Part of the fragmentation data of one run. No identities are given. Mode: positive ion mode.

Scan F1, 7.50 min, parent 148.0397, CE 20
# m/z (Th)  INTENSITY
84.0447  100
130.0496  53

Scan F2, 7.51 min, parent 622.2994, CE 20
# m/z (Th)  INTENSITY
622.2953  100
429.2338  60
103.0401  22
430.2391  17
133.0851  12
89.0598  8
177.1107  7
383.2294  7

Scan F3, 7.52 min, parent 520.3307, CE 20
# m/z (Th)  INTENSITY
104.1077  100
184.0717  94
185.0753  5
502.3320  5
504.3464  5
518.3249  4
86.0973  4
105.1112  3

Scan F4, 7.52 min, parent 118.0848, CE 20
# m/z (Th)  INTENSITY
118.0851  100

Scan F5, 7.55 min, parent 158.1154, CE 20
# m/z (Th)  INTENSITY
158.1154  100

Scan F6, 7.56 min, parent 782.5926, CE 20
# m/z (Th)  INTENSITY
184.0717  100
780.5588  10

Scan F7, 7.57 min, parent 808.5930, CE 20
# m/z (Th)  INTENSITY
184.0719  100
806.5696  51
808.5903  48

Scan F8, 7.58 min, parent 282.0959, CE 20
# m/z (Th)  INTENSITY
73.0296  100

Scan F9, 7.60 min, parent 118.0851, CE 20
# m/z (Th)  INTENSITY
118.0867  100

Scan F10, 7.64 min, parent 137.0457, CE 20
# m/z (Th)  INTENSITY
137.0449  100
121.0387  41

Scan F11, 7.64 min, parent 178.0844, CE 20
# m/z (Th)  INTENSITY
178.0843  100

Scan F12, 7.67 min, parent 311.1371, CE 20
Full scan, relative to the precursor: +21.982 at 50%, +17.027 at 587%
# m/z (Th)  INTENSITY
311.2016  100

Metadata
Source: Homo sapiens
Instrument: Bruker Impact II QqTOF
Preparation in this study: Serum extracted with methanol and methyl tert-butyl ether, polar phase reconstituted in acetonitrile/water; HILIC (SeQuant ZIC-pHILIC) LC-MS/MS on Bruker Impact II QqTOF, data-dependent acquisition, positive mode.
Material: serum
Method: HILIC; SeQuant ZIC-pHILIC Column; Bruker Impact II QqTOF
Clinical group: compensated NAFLD-related cirrhosis
Run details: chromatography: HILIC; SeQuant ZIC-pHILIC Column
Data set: Cirrhosis-related metabolomics study
Repository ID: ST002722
